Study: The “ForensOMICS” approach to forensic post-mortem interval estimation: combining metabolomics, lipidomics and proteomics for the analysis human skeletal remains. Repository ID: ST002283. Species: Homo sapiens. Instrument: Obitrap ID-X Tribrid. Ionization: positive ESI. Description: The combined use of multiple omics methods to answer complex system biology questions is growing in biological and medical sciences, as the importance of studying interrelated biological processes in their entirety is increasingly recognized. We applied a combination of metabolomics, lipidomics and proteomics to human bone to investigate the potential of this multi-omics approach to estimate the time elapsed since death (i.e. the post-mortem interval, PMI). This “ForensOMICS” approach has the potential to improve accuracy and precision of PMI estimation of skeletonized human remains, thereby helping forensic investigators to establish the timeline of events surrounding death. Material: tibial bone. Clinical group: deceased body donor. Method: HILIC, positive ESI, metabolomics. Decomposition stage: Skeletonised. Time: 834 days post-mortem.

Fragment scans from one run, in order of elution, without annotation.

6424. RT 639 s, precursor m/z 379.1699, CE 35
379.169: 100.0
70.065: 30.3
89.059: 13.8
68.924: 13.8
120.080: 13.2
169.108: 12.8
286.151: 12.5
358.350: 12.1
88.121: 12.0
220.781: 11.5
238.269: 10.9

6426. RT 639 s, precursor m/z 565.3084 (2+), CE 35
173.463: 100.0
753.429: 28.3
934.515: 28.0
169.132: 25.6
377.222: 19.2
709.406: 16.1
719.994: 13.4
406.384: 13.2
349.385: 13.0
450.710: 13.0
127.086: 12.9
382.474: 12.8
230.792: 12.5
144.809: 12.1
139.741: 11.7
133.086: 11.6
156.041: 11.0
179.227: 10.8
144.112: 10.7
148.805: 10.1
109.574: 9.8
116.523: 9.7

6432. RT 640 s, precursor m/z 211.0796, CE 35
211.079: 100.0
179.805: 38.6
101.081: 33.6
105.965: 32.4
184.129: 31.1
72.073: 29.4
175.086: 29.0
174.012: 26.8

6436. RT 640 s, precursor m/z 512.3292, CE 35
512.329: 100.0
70.065: 21.4
373.297: 13.1
72.080: 10.3
95.010: 9.9
349.230: 9.9
266.896: 9.3
127.086: 9.2
120.839: 8.8
93.985: 8.5

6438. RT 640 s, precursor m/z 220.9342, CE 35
90.976: 100.0
70.065: 33.4
153.109: 28.3
131.159: 27.7

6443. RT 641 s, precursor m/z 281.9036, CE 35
90.976: 100.0
110.070: 57.2
139.818: 55.8
62.998: 45.1
56.006: 40.2
69.043: 39.6
62.065: 38.1

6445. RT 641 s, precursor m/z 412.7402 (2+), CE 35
127.086: 100.0
327.705: 85.4
396.185: 85.1
147.360: 80.8
155.080: 79.8
173.458: 76.2
412.738: 75.3
285.118: 75.0
147.370: 64.5
147.341: 64.2
147.352: 57.7
429.292: 52.2
654.404: 50.2
356.214: 49.2
288.744: 49.0
147.379: 47.2
253.818: 46.0
734.019: 43.2
557.349: 40.9
561.584: 40.9
139.302: 39.0
191.745: 37.9

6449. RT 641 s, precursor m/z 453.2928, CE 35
453.293: 100.0
70.065: 17.3
268.176: 13.6
436.265: 11.8
211.154: 7.6
114.102: 6.1
169.096: 5.6
95.948: 5.3
226.117: 5.2

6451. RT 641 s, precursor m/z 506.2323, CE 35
506.232: 100.0
89.059: 14.2
442.741: 8.4
378.174: 7.3
265.280: 6.8
210.768: 6.5
328.965: 6.5

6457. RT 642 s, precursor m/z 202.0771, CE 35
202.077: 100.0
70.065: 4.5
83.074: 3.5
139.100: 3.0

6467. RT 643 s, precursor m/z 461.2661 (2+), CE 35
461.265: 100.0
173.463: 57.6
526.307: 41.2
751.417: 29.7
173.454: 26.9
143.117: 24.4
680.380: 18.9
824.473: 16.4
412.737: 15.7
319.135: 15.6
297.396: 14.4
320.096: 14.3
225.031: 14.1
755.402: 14.1
306.683: 13.9
418.675: 13.7
280.363: 13.4
154.138: 13.3
159.898: 13.0
127.087: 11.4
135.725: 10.0
113.380: 10.0

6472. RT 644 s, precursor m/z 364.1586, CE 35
364.159: 100.0
173.458: 35.5
97.840: 5.8
111.163: 5.7
135.154: 5.6
108.819: 5.4
139.108: 5.4
130.677: 5.2
65.398: 5.2
101.842: 5.1
105.211: 4.7
66.671: 4.7
85.321: 4.6

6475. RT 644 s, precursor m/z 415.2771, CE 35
415.277: 100.0
70.065: 22.9
72.080: 22.1
403.833: 13.9
285.746: 13.0
346.742: 12.5
290.076: 12.4
313.277: 11.7

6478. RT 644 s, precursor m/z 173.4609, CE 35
173.461: 100.0
129.426: 17.4
169.930: 16.8
131.818: 16.8
92.883: 16.2
89.771: 16.2
68.282: 16.1
55.882: 15.5
105.300: 15.3
90.337: 15.1
79.594: 14.4
83.294: 13.5

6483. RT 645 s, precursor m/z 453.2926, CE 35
453.293: 100.0
70.065: 25.4
268.176: 17.0
328.227: 8.4
69.990: 7.5
193.848: 7.4
149.189: 6.8
180.125: 6.8

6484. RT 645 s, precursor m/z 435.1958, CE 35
435.195: 100.0
346.400: 6.2
99.006: 6.2
70.041: 5.8
67.040: 5.6
381.681: 5.5
136.921: 5.5
96.996: 4.9

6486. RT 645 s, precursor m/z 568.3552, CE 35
568.354: 100.0
89.059: 12.0
133.085: 9.2
472.323: 9.1
435.809: 9.1
193.874: 9.0
418.950: 8.9
360.889: 8.8
142.072: 8.3
356.923: 8.0

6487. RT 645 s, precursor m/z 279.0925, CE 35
147.351: 100.0
173.457: 95.6
173.465: 76.9
147.360: 75.6
147.370: 68.7
147.341: 59.7
92.617: 59.0
237.956: 55.6
147.379: 52.0
211.371: 51.1
82.660: 50.8
120.331: 50.5
154.272: 49.5
81.229: 47.1
65.499: 45.4
112.430: 45.0
64.550: 45.0
140.076: 44.2
85.118: 41.8

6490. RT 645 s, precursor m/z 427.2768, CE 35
427.277: 100.0
70.065: 26.9
200.175: 15.9
410.251: 14.6
141.102: 11.2
252.228: 10.7
287.343: 10.6
324.873: 10.0
85.005: 9.9
378.225: 9.9
157.876: 9.3
111.099: 9.1

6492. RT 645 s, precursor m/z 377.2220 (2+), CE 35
173.458: 100.0
86.060: 65.0
640.388: 55.2
143.081: 48.5
171.075: 40.8
377.220: 37.9
400.021: 37.0
547.350: 34.2
396.063: 33.5
456.959: 33.0
307.330: 31.0
132.057: 29.8
315.552: 29.8
220.598: 29.7
222.510: 29.0
156.146: 27.7
172.861: 27.6
235.444: 27.1
125.252: 25.6
143.734: 23.6
109.556: 20.1
120.061: 18.8

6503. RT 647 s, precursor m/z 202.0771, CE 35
202.077: 100.0
70.065: 7.4
72.080: 4.2
166.136: 3.6
83.907: 3.0
79.886: 2.8

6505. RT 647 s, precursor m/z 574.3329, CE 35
574.333: 100.0
200.175: 42.5
370.245: 34.2
257.197: 18.8
313.836: 8.0
86.096: 7.2
436.924: 7.0
521.789: 6.9
512.290: 6.9
256.890: 6.8
109.111: 6.2
177.102: 6.1

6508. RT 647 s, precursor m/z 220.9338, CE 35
90.976: 100.0
58.997: 44.6
90.980: 41.9
178.989: 39.4

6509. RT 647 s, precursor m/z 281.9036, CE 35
90.976: 100.0
264.907: 37.5
69.928: 32.7

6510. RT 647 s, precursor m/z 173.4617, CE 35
173.460: 100.0
147.357: 72.8
147.366: 69.7
147.375: 68.2
147.348: 60.3
147.339: 60.0
130.678: 44.4
158.874: 43.6
119.564: 42.0
78.156: 39.1
109.285: 38.1
86.776: 38.0
79.724: 36.9
147.384: 35.3
92.284: 35.2
86.872: 32.5

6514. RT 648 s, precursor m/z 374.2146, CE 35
374.215: 100.0
70.065: 28.3
229.129: 23.0
186.122: 14.9
129.915: 14.5
109.048: 14.3
248.050: 14.0
157.159: 14.0
124.158: 13.9
66.018: 13.8
254.865: 13.1
64.055: 12.7

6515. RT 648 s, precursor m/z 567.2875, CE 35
567.287: 100.0
127.086: 22.8
243.143: 12.1
413.215: 12.0
226.117: 11.5
124.970: 9.9
468.334: 9.8
101.070: 9.1
538.253: 8.9
78.939: 8.1
164.046: 8.0
154.838: 7.6

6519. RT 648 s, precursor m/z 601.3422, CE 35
601.343: 100.0
89.059: 65.2
133.085: 42.3
139.036: 33.8
155.081: 32.3
298.368: 28.2
224.845: 27.7

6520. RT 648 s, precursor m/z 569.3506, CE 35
569.351: 100.0
325.198: 11.7
127.086: 8.2
155.081: 7.7
350.982: 7.6
175.933: 7.1

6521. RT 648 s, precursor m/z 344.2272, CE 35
70.065: 100.0
232.140: 75.7
60.055: 67.7
328.197: 56.5
169.107: 51.4
128.106: 49.1
224.968: 46.8
242.917: 45.4
86.096: 42.9
137.989: 42.6
166.179: 40.3

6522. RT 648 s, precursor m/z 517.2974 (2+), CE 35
517.298: 100.0
780.443: 51.3
147.360: 49.5
173.462: 47.1
127.086: 41.7
147.350: 40.5
709.409: 40.1
482.283: 38.0
147.369: 37.9
723.423: 36.8
155.081: 35.4
728.381: 30.9
298.842: 30.9
734.588: 27.8
272.276: 27.3
325.946: 26.9
551.796: 26.0
913.472: 26.0
313.104: 25.9
325.076: 25.9
334.844: 25.9
681.678: 25.4

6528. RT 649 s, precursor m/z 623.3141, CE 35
623.313: 100.0
453.245: 25.0
171.076: 22.9
89.059: 22.8
356.191: 11.5
133.085: 8.4
155.081: 8.3
109.118: 7.4
92.036: 7.2
338.970: 6.9
441.155: 6.8
173.915: 6.8
86.060: 6.6
87.044: 6.6
120.090: 6.5
202.046: 6.5
140.068: 6.4
170.017: 6.3

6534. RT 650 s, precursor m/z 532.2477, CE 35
532.248: 100.0
390.172: 11.1
404.190: 7.9
361.328: 5.9

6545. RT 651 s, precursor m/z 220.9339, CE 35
90.976: 100.0
120.129: 23.0
193.070: 20.8
179.047: 20.7

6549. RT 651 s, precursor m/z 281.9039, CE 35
90.976: 100.0
170.207: 48.5
267.250: 41.9
164.848: 40.1
84.079: 39.6

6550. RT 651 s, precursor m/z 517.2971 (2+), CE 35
517.298: 100.0
173.456: 55.7
127.086: 53.1
780.441: 46.5
482.282: 44.8
169.133: 44.0
155.081: 43.6
709.407: 41.7
439.254: 41.3
581.353: 40.3
890.296: 38.8
924.959: 33.9
683.331: 33.4
248.900: 32.6
785.913: 32.2
841.974: 31.6
141.102: 30.8
607.554: 30.8
491.606: 30.2
135.465: 28.8
215.741: 27.8
184.994: 26.6

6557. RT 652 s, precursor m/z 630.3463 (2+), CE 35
630.345: 100.0
173.461: 76.4
1147.079: 21.7
1248.973: 18.8
232.712: 17.4
241.833: 17.2
466.582: 16.6
517.550: 16.1
214.779: 15.9
254.297: 15.8
226.117: 15.1
162.832: 11.6
153.962: 11.4
115.282: 11.1

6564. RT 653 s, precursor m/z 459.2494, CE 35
459.249: 100.0
68.890: 17.5
442.224: 16.1
95.090: 15.1
304.838: 14.6
217.228: 14.5

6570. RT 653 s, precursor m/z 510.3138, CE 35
510.313: 100.0
70.065: 13.8
493.285: 5.8
433.273: 5.7
339.364: 5.5
239.904: 5.5
269.172: 5.2
113.857: 5.1
423.224: 5.1
159.132: 4.8
292.832: 4.6
283.885: 4.6
237.135: 4.5

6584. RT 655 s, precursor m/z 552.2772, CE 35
552.276: 100.0
285.155: 37.3
382.208: 33.3
89.059: 25.2
127.086: 24.0
171.076: 22.2
115.086: 16.6
86.060: 16.4
87.962: 16.4
528.973: 15.0
123.097: 13.8
73.028: 13.6
437.391: 13.4
133.085: 12.8
110.012: 12.8
241.177: 11.8
101.958: 11.7
119.116: 11.3

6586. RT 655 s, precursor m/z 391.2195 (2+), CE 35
173.463: 100.0
585.307: 72.6
169.133: 32.7
399.431: 28.3
149.022: 28.0
244.250: 25.3
439.046: 25.1
373.377: 24.9
711.259: 24.1
470.234: 23.1
186.802: 22.2
185.933: 21.7
152.456: 21.3
130.115: 20.9
251.618: 20.8
156.643: 20.2
143.846: 18.7
144.758: 17.6
101.098: 13.2
93.997: 12.5
101.587: 12.5
86.840: 10.5

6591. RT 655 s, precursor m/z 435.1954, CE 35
435.195: 100.0
307.136: 10.3
293.121: 7.5
288.892: 5.3
324.127: 4.8
177.948: 4.0

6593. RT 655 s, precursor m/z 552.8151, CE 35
171.076: 100.0
382.209: 74.0
285.155: 53.0
89.059: 51.9
155.081: 41.2
413.686: 38.2
127.086: 37.9
249.173: 37.8
383.215: 36.6
115.086: 34.7
362.836: 34.6
143.081: 33.8
108.847: 33.0
105.128: 32.2
526.587: 32.1
423.809: 31.1
305.163: 30.1

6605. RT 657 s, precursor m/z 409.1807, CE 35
409.180: 100.0
137.933: 9.1
178.964: 8.6
362.706: 8.5
406.768: 7.8
299.792: 7.8
261.117: 7.6
173.807: 7.2
67.965: 7.0
121.842: 6.8

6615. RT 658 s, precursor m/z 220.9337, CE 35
90.976: 100.0
218.948: 41.9
82.105: 41.2
161.060: 38.4
73.015: 37.0
99.080: 34.6
109.016: 34.2

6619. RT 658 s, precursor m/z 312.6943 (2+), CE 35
129.102: 100.0
169.133: 93.8
84.080: 77.7
173.465: 75.6
173.455: 62.9
127.086: 59.1
155.081: 34.8
87.342: 32.3
364.093: 29.9
196.208: 29.0
80.729: 28.4
92.146: 28.1
164.920: 27.4
201.290: 27.3
122.074: 26.6
99.503: 26.0
82.492: 26.0
161.046: 25.7
125.237: 25.1

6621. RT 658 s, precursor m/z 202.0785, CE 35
202.077: 100.0
159.198: 3.7
158.834: 3.4
59.983: 3.1
160.803: 2.9

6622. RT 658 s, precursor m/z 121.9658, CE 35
93.057: 100.0
107.030: 85.4
60.058: 85.0
96.059: 76.8
95.969: 72.4

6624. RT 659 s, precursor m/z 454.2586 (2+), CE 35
173.457: 100.0
173.466: 23.9
680.382: 23.7
129.102: 17.1
369.736: 12.6
222.439: 11.6
547.042: 11.3
829.178: 11.2
566.162: 10.9
353.904: 10.7
244.307: 9.9
312.834: 9.9
182.251: 9.6
190.874: 9.1
153.625: 8.8
172.991: 8.8
128.268: 8.7
135.622: 7.7
117.194: 7.5
122.096: 7.1
107.145: 6.6
104.524: 6.4

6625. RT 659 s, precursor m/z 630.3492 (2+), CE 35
173.464: 100.0
630.351: 99.3
173.455: 61.0
169.133: 24.3
809.459: 20.2
1195.143: 18.8
305.478: 17.7
302.233: 17.4
765.581: 16.8
336.257: 16.2
728.238: 15.6
155.081: 15.3
298.817: 15.1
127.086: 14.6
386.194: 14.4
443.559: 14.3
171.691: 12.9
145.060: 12.7
153.100: 11.7
140.636: 11.5
124.622: 10.5
113.548: 9.7

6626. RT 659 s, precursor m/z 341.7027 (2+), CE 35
173.458: 100.0
585.346: 15.3
209.429: 11.5
352.351: 11.1
396.167: 10.5
87.044: 10.4
544.615: 10.4
169.231: 10.3
123.019: 10.2
108.085: 10.2
214.872: 10.2
105.068: 10.1
98.347: 9.8
473.259: 9.6
244.094: 9.5
261.242: 9.2

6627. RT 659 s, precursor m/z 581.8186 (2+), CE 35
838.447: 100.0
781.423: 96.2
147.360: 77.1
173.463: 71.5
147.369: 62.7
147.342: 58.5
714.853: 55.4
581.815: 55.1
888.677: 51.4
1158.070: 49.7
259.245: 48.3
938.368: 47.8
147.377: 46.1
895.442: 44.5
169.133: 42.6
254.254: 42.3
147.352: 41.1
155.081: 40.2
237.521: 39.7
253.349: 37.8
187.272: 37.5
121.488: 36.5

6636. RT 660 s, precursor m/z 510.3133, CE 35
510.313: 100.0
70.065: 15.1
493.287: 14.4
129.102: 7.9
330.318: 6.9
494.687: 6.5
310.121: 6.4

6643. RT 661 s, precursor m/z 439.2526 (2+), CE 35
173.463: 100.0
709.409: 69.2
780.443: 64.7
681.372: 59.6
141.102: 45.1
674.860: 40.8
275.190: 39.8
191.532: 38.6
199.572: 36.5
213.404: 34.7
142.003: 31.1
117.045: 28.5
126.750: 26.3
153.509: 26.0
102.014: 26.0
131.932: 24.5
108.054: 23.7
99.068: 22.5
97.152: 22.3

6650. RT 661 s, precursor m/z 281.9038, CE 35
90.976: 100.0
110.071: 87.8
95.085: 74.2
199.060: 70.2

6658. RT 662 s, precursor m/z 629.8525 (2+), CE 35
629.851: 100.0
173.462: 31.5
934.516: 24.4
155.081: 14.6
957.220: 13.5
173.455: 13.4
169.133: 13.1
395.207: 12.6
448.519: 12.4
182.404: 11.9
339.970: 11.7
270.782: 11.6
154.796: 11.2
246.858: 11.0
210.011: 10.7
119.527: 9.7
114.097: 9.7
119.363: 9.2
138.486: 8.9
139.567: 8.3
128.171: 8.2
117.494: 7.9

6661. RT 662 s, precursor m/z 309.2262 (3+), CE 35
173.460: 100.0
257.876: 39.6
739.045: 24.7
285.869: 24.3
695.468: 23.0
895.882: 22.5
187.981: 20.4
146.464: 18.4
138.835: 17.1
173.467: 16.4
144.661: 16.1
124.588: 15.4
103.144: 14.3
114.903: 14.2
95.891: 14.1
129.651: 14.0
105.152: 13.8
101.808: 13.8
107.508: 13.2
123.946: 12.8
120.636: 12.8
104.830: 12.1

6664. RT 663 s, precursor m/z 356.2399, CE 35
356.240: 100.0
70.065: 25.9
211.154: 15.3
90.976: 12.9
140.081: 8.7
237.822: 7.8
184.047: 7.1
131.995: 6.6

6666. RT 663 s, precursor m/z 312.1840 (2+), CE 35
173.461: 100.0
216.727: 18.4
556.318: 17.9
91.580: 16.1
228.646: 16.0

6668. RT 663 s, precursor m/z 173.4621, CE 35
147.351: 100.0
173.461: 97.3
147.361: 96.6
147.369: 72.4
147.342: 56.5
147.378: 56.4
101.669: 50.9
59.832: 46.0
132.467: 45.8
121.131: 44.2
56.189: 42.3
79.941: 41.7
78.893: 40.6

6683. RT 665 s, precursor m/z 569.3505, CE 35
569.350: 100.0
552.324: 11.3
197.103: 7.2
127.086: 7.0
218.892: 6.9
299.238: 6.8
132.899: 5.2
81.002: 5.1

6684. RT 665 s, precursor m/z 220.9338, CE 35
90.976: 100.0
58.065: 61.0
117.069: 43.2
59.073: 39.0
118.041: 37.4
142.912: 32.6
69.908: 31.8
156.957: 30.5

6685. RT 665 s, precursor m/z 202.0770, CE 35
202.077: 100.0
86.930: 3.3
93.998: 2.8
